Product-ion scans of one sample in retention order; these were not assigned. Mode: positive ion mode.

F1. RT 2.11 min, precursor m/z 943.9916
{944.0010 <100>; 942.2230 <3>; 939.3206 <4>; 923.4123 <4>; 922.0078 <4>; 843.4628 <13>; 800.8085 <7>; 795.2144 <7>; 771.3901 <7>; 751.3314 <7>; 713.9069 <10>; 704.7683 <6>; 694.1870 <4>; 606.3394 <7>; 595.9360 <12>; 556.7697 <9>; 477.8740 <5>; 167.0285 <8>}

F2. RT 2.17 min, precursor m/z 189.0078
{189.0051 <42>; 183.0152 <18>; 165.0012 <20>; 162.9686 <12>; 162.0186 <12>; 161.0035 <19>; 143.0002 <35>; 132.9581 <13>; 128.9908 <23>; 125.9866 <15>; 116.9859 <49>; 100.9922 <25>; 99.9777 <11>; 98.9758 <100>}

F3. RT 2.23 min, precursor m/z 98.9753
{98.9750 <100>; 97.9901 <3>}

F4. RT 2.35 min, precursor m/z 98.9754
{98.9754 <100>}

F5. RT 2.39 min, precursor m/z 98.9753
{98.9761 <100>; 98.0608 <3>; 97.9979 <3>}

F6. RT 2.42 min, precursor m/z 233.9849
{225.0146 <12>; 210.9830 <21>; 209.9958 <14>; 209.9674 <22>; 207.0110 <18>; 192.9778 <87>; 189.0083 <28>; 186.9428 <12>; 175.0306 <13>; 174.9789 <29>; 170.9714 <15>; 156.9579 <15>; 150.9702 <25>; 148.9775 <16>; 146.1015 <12>; 132.9574 <100>; 116.9877 <21>; 98.9761 <20>}

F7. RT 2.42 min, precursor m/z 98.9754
{98.9752 <100>}

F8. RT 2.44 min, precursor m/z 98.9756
{98.9762 <100>}

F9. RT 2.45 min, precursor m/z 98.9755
{99.0570 <3>; 98.9759 <100>}

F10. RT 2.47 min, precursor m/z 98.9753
{98.9761 <100>; 98.0621 <3>}

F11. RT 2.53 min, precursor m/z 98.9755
{98.9761 <100>}

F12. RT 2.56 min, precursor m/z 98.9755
{99.0833 <2>; 98.9755 <100>}

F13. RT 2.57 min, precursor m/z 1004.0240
{1001.6168 <9>; 944.9956 <24>; 944.1360 <8>; 943.9969 <100>; 927.8448 <8>; 922.0107 <9>; 877.6637 <11>; 841.9831 <9>; 841.2715 <9>; 812.3701 <9>; 778.2359 <7>; 771.6606 <8>; 756.7255 <9>; 694.3389 <12>; 690.7879 <8>; 675.9233 <8>; 608.9432 <9>; 600.6931 <7>}

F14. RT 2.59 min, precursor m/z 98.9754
{98.9757 <100>; 97.9698 <4>}

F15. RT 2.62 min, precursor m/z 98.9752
{99.0791 <4>; 99.0298 <3>; 98.9761 <100>; 98.0616 <3>}

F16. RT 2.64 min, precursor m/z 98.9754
{98.9755 <100>; 98.9376 <4>}

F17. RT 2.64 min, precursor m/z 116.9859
{116.9852 <40>; 98.9749 <100>; 75.0252 <7>}

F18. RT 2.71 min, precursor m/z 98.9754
{98.9754 <100>; 88.9298 <1>; 87.0018 <2>}

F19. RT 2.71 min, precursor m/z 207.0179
{207.0173 <100>; 202.0408 <8>; 189.0052 <23>; 183.0205 <17>; 178.9846 <7>; 171.1031 <7>; 170.9652 <20>; 166.9262 <7>; 165.0152 <10>; 161.0094 <11>; 159.9770 <8>; 157.9448 <10>; 146.9967 <12>; 144.9554 <8>; 137.9945 <11>; 133.9610 <9>; 120.0288 <9>; 100.9784 <7>}

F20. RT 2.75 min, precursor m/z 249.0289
{249.0306 <10>; 228.9968 <12>; 212.9222 <11>; 209.0234 <16>; 207.0182 <100>; 202.0130 <13>; 189.1783 <9>; 189.0119 <87>; 181.0028 <10>; 178.0129 <11>; 177.0172 <9>; 168.9229 <11>; 146.9938 <13>; 134.9993 <9>; 132.9625 <14>; 128.9825 <10>; 104.9918 <10>; 98.9773 <16>}

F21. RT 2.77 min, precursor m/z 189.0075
{189.0104 <67>; 184.0137 <13>; 165.0102 <32>; 163.0157 <18>; 159.9676 <14>; 158.0383 <12>; 152.9788 <16>; 152.9483 <11>; 146.9951 <21>; 146.9758 <15>; 144.9632 <19>; 143.0180 <16>; 143.0014 <24>; 142.0305 <15>; 130.9377 <11>; 125.0990 <14>; 116.9840 <28>; 98.9757 <100>}

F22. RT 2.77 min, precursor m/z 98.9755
{99.1169 <2>; 98.9759 <100>; 98.6580 <2>; 98.5109 <3>; 97.9656 <2>}

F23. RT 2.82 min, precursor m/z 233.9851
{229.0372 <11>; 215.9261 <11>; 210.9856 <28>; 209.9812 <21>; 207.0151 <26>; 199.0990 <11>; 192.9813 <100>; 191.9719 <54>; 189.0036 <28>; 183.0164 <11>; 174.9765 <34>; 173.9747 <16>; 172.9801 <13>; 162.0163 <22>; 150.9710 <20>; 142.9565 <12>; 132.9573 <63>; 132.8973 <15>}

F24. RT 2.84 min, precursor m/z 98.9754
{98.9753 <100>; 92.8968 <3>}

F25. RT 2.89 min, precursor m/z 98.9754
{98.9751 <100>; 95.5306 <4>}

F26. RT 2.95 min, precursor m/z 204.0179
{202.0721 <16>; 195.0191 <20>; 181.0256 <22>; 180.9951 <20>; 177.0819 <16>; 176.9849 <62>; 164.0189 <9>; 162.9938 <19>; 161.0339 <18>; 158.9799 <33>; 158.0175 <14>; 155.9688 <11>; 143.9970 <13>; 140.0030 <10>; 134.9933 <10>; 132.9571 <17>; 128.0255 <12>; 98.9752 <100>}

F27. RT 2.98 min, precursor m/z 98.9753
{98.9753 <100>; 90.5283 <5>; 87.0044 <9>}

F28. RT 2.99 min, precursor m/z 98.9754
{98.9760 <100>; 97.0094 <11>; 96.0091 <6>; 87.0034 <6>}

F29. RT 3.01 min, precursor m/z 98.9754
{98.9751 <100>; 96.0096 <4>}

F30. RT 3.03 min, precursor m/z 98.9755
{98.9756 <100>; 96.5311 <9>; 94.4137 <5>; 89.5067 <4>; 87.0036 <15>; 81.9591 <5>}

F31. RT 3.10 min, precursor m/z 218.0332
{200.9844 <13>; 195.0220 <83>; 194.9428 <14>; 180.9773 <12>; 177.0096 <100>; 175.9796 <21>; 163.0751 <11>; 160.0853 <11>; 158.9990 <33>; 158.9051 <19>; 154.9738 <11>; 142.9536 <12>; 134.9982 <10>; 128.9259 <11>; 116.9870 <38>; 110.9783 <14>; 98.9770 <37>; 82.0156 <10>}

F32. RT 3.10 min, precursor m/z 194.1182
{194.1187 <100>; 190.9928 <5>; 177.8536 <7>; 174.9966 <6>; 171.9879 <8>; 164.9872 <4>; 155.9725 <4>; 154.9648 <5>; 153.9761 <22>; 153.0070 <5>; 150.9712 <4>; 149.0144 <4>; 148.9673 <6>; 136.0442 <6>; 135.0434 <31>; 132.9563 <5>; 127.9990 <5>; 98.9727 <8>}

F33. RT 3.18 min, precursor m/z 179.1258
{179.1263 <49>; 177.0116 <14>; 166.9876 <19>; 159.9405 <13>; 140.0235 <15>; 140.0067 <14>; 139.9580 <18>; 138.9689 <14>; 121.1030 <16>; 119.0500 <100>; 119.0185 <14>; 116.9858 <27>}

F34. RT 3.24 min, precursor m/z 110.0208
{98.0132 <19>; 97.9935 <11>; 96.0092 <17>; 92.0100 <11>; 88.0051 <12>; 87.0051 <100>; 82.9957 <42>; 78.0034 <11>}

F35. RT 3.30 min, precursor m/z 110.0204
{107.0163 <17>; 99.0143 <59>; 98.9750 <21>; 96.0114 <73>; 88.0039 <14>; 87.0032 <100>; 75.9986 <19>}

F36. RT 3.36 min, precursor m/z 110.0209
{99.9481 <12>; 99.0134 <70>; 98.9503 <16>; 97.0103 <17>; 96.0078 <100>; 90.9474 <15>; 87.0051 <77>; 82.9961 <20>; 78.0025 <25>}

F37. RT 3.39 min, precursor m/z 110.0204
{90.9462 <10>; 87.0054 <100>; 86.0072 <14>; 79.0399 <14>; 79.0003 <15>}

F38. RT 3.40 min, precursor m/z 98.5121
{97.0111 <25>; 96.0102 <41>; 87.0739 <10>; 87.0053 <100>; 86.9152 <30>}

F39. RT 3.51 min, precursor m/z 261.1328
{261.1327 <100>; 250.9052 <13>; 237.0293 <24>; 221.0106 <10>; 219.0241 <17>; 218.0393 <12>; 200.0230 <14>; 196.9803 <14>; 195.0240 <26>; 188.0008 <17>; 177.0222 <17>; 177.0032 <18>; 176.0204 <19>; 158.9961 <41>; 158.9753 <16>; 134.9977 <10>; 129.1017 <12>; 98.9755 <32>}

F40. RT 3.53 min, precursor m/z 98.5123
{97.0076 <19>; 96.0119 <47>; 88.0099 <17>; 87.0256 <18>; 87.0049 <100>; 86.0066 <10>; 78.0001 <13>}

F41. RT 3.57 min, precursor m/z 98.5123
{97.0023 <11>; 96.0115 <13>; 88.9533 <9>; 87.0032 <100>; 77.9991 <27>; 76.9998 <13>}

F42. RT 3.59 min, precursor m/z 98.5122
{96.0122 <29>; 88.9527 <19>; 87.0038 <100>; 86.9435 <19>; 77.9989 <16>}

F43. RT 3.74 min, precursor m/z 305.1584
{305.1591 <100>; 287.2411 <11>; 273.9778 <13>; 271.0171 <9>; 270.9300 <8>; 262.0861 <8>; 244.1272 <11>; 242.0384 <8>; 234.9793 <10>; 225.8736 <11>; 222.0394 <14>; 200.8233 <11>; 200.1520 <8>; 200.0284 <9>; 170.9095 <9>; 167.8607 <11>; 154.8282 <21>; 113.0592 <9>}

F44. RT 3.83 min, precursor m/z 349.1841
{349.1819 <100>; 329.0707 <11>; 327.0659 <10>; 279.0399 <12>; 264.9012 <9>; 263.0480 <10>; 247.9481 <17>; 237.0074 <9>; 230.8707 <10>; 225.2233 <8>; 225.0420 <8>; 204.9935 <11>; 199.0324 <9>; 189.0830 <12>; 179.1500 <13>; 143.9386 <7>; 127.0404 <10>; 111.1151 <9>}

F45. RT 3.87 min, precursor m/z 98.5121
{96.0102 <86>; 87.0038 <100>; 77.9969 <38>}

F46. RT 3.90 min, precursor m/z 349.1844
{349.1846 <100>; 347.0046 <10>; 326.9832 <8>; 309.3099 <8>; 309.0310 <8>; 306.9448 <7>; 289.0707 <9>; 277.0418 <9>; 257.9128 <7>; 254.9295 <7>; 250.9877 <7>; 225.0818 <8>; 199.0020 <9>; 187.0472 <9>; 184.9989 <11>; 156.8926 <11>; 140.0665 <9>; 132.9740 <10>}

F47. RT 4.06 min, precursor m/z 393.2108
{393.2128 <100>; 391.1970 <13>; 365.9484 <11>; 354.2450 <17>; 352.9609 <11>; 328.9709 <16>; 319.9385 <17>; 313.1207 <17>; 312.9917 <13>; 309.1641 <16>; 291.9948 <14>; 253.0642 <16>; 250.2777 <18>; 246.9351 <14>; 245.1348 <16>; 229.9457 <11>; 182.1437 <15>; 124.9876 <10>}

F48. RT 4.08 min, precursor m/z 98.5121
{96.0078 <36>; 87.0041 <100>; 86.0064 <21>; 82.9972 <15>; 78.0017 <15>}

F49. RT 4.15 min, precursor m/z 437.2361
{437.2346 <100>; 401.3191 <4>; 394.9502 <9>; 393.0889 <5>; 371.0386 <5>; 369.9693 <6>; 346.9992 <8>; 346.9425 <5>; 304.8940 <4>; 290.9421 <4>; 262.9759 <5>; 257.9129 <5>; 254.9468 <5>; 252.9748 <7>; 219.9023 <6>; 197.1213 <5>; 162.1088 <6>; 81.0677 <6>}

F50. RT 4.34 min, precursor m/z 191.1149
{191.1156 <100>; 173.9612 <4>; 173.1367 <3>; 173.0365 <8>; 172.9780 <5>; 172.0782 <6>; 172.0274 <7>; 170.9792 <7>; 167.9754 <6>; 164.1031 <11>; 164.0256 <3>; 156.0027 <12>; 150.9336 <4>; 140.0288 <4>; 125.9887 <7>; 124.0359 <7>; 111.9807 <6>; 103.0579 <7>}

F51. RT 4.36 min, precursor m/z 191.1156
{191.1149 <100>; 183.0031 <5>; 177.0179 <12>; 174.9756 <9>; 173.9600 <8>; 167.9709 <5>; 167.0350 <10>; 164.1065 <23>; 163.1113 <5>; 162.0118 <4>; 137.9983 <9>; 136.9668 <7>; 130.0838 <8>; 128.9866 <9>}

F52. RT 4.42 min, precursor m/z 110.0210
{108.0189 <13>; 105.0109 <9>; 101.0157 <11>; 100.9536 <5>; 99.9494 <14>; 99.0146 <35>; 87.0033 <100>; 78.0006 <11>}

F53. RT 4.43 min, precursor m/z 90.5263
{88.0233 <30>; 87.0044 <100>; 86.8846 <13>; 78.0012 <19>}

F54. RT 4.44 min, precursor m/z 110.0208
{99.0115 <61>; 98.0101 <27>; 96.0091 <22>; 89.0196 <24>; 87.0049 <100>; 77.9987 <56>}

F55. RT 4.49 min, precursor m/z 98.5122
{96.0081 <46>; 87.0053 <100>; 86.0139 <32>}

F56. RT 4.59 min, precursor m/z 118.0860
{118.0876 <100>; 115.0526 <6>; 104.0376 <12>; 98.9666 <6>; 91.0579 <6>}

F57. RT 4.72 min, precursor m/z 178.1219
{178.1237 <100>; 159.0027 <9>; 158.9758 <7>; 155.9722 <5>; 154.9440 <6>; 153.0156 <4>; 147.0000 <5>; 133.0645 <4>; 119.0486 <10>; 93.1003 <6>}

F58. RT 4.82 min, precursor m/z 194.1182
{194.1185 <100>; 189.0216 <9>; 181.9925 <10>; 180.9677 <6>; 170.9992 <9>; 167.9934 <12>; 166.9512 <7>; 161.0949 <10>; 156.0007 <11>; 153.9816 <6>; 153.9552 <7>; 135.0419 <9>; 127.0366 <8>; 125.9645 <7>; 110.9719 <9>; 98.9756 <6>; 93.0689 <7>}

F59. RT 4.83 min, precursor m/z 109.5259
{102.0137 <11>; 99.0159 <15>; 96.0067 <17>; 95.1337 <25>; 95.0108 <14>; 87.0041 <100>; 86.9871 <17>; 78.9018 <7>; 77.9995 <34>; 77.0020 <16>}

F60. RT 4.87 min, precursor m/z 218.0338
{195.0198 <100>; 194.9854 <38>; 189.0443 <40>; 183.0101 <53>; 181.0474 <64>; 177.0200 <40>; 159.0834 <49>; 159.0076 <51>; 144.9921 <55>; 143.0064 <60>; 141.0010 <40>; 126.9725 <47>; 117.0680 <55>; 116.9898 <68>; 106.0847 <62>}

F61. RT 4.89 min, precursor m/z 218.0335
{206.1319 <33>; 199.0042 <29>; 195.0441 <58>; 195.0094 <26>; 194.9453 <53>; 193.9793 <40>; 191.9972 <67>; 185.0016 <37>; 177.0065 <81>; 176.0218 <26>; 164.0618 <40>; 159.0065 <29>; 140.0763 <22>; 140.0029 <100>; 128.9868 <27>; 105.0392 <49>; 84.9599 <25>; 79.0221 <40>}

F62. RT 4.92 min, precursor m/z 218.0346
{215.9362 <33>; 204.0135 <25>; 200.2013 <26>; 198.9830 <30>; 195.0148 <100>; 194.9785 <41>; 193.9943 <33>; 184.9670 <32>; 184.0111 <25>; 178.0456 <39>; 177.0081 <38>; 162.0946 <29>; 159.0081 <49>; 140.9900 <27>; 128.9963 <34>; 116.9862 <50>; 98.9741 <64>; 84.9594 <27>}

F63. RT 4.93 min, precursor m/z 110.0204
{99.9441 <7>; 99.0065 <19>; 96.0121 <24>; 95.0306 <17>; 90.0093 <16>; 87.0046 <100>; 86.0062 <13>; 85.9915 <17>; 82.0743 <9>; 77.9957 <16>; 77.0232 <21>}

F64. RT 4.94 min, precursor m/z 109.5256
{96.0081 <13>; 87.0038 <100>}

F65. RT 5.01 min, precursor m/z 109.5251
{101.0176 <9>; 99.0089 <8>; 96.0085 <19>; 95.0299 <9>; 87.0051 <100>; 86.0056 <6>; 82.9974 <12>; 78.0023 <29>}

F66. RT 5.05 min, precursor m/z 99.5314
{88.0032 <25>; 87.0042 <100>; 77.9996 <70>}

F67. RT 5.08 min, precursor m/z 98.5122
{97.0074 <24>; 96.0088 <100>; 87.0036 <79>; 77.9993 <25>}

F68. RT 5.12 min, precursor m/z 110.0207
{105.0118 <12>; 99.0132 <25>; 96.0105 <22>; 95.9938 <11>; 88.0059 <11>; 87.0043 <100>; 86.0280 <12>; 82.9982 <13>; 77.9988 <12>}

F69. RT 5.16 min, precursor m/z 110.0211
{107.0272 <28>; 99.9284 <15>; 99.0132 <78>; 97.0234 <21>; 97.0079 <20>; 96.0093 <73>; 95.1245 <24>; 92.0449 <18>; 87.0034 <100>; 86.0259 <22>}

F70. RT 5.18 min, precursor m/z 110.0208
{107.0282 <18>; 102.8609 <30>; 99.0295 <24>; 99.0128 <97>; 96.0126 <20>; 87.0055 <100>; 86.9908 <21>; 77.9997 <28>}

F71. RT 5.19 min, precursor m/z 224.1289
{224.1310 <100>; 221.0056 <5>; 209.1109 <6>; 205.1309 <4>; 202.0158 <6>; 200.9789 <7>; 200.0999 <4>; 198.0229 <5>; 195.0882 <10>; 189.0114 <5>; 179.1095 <5>; 179.0394 <5>; 178.9401 <4>; 178.0513 <7>; 177.2105 <10>; 160.9912 <5>; 158.0958 <5>; 119.9576 <5>}

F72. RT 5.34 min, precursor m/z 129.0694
{129.0703 <100>; 119.0050 <8>; 106.0072 <8>; 83.0859 <11>}

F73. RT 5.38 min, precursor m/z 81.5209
{79.0186 <100>; 76.5156 <12>}

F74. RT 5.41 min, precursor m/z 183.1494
{183.1502 <100>; 179.0448 <17>; 177.9696 <8>; 172.0577 <16>; 161.0894 <9>; 160.9912 <15>; 159.9675 <36>; 157.1362 <9>; 156.1380 <63>; 156.1063 <6>; 146.9852 <9>; 141.9583 <41>; 117.0686 <11>; 115.0100 <15>; 98.9781 <11>; 97.9686 <52>; 94.0076 <15>}

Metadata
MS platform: maXis
Run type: blank
Title: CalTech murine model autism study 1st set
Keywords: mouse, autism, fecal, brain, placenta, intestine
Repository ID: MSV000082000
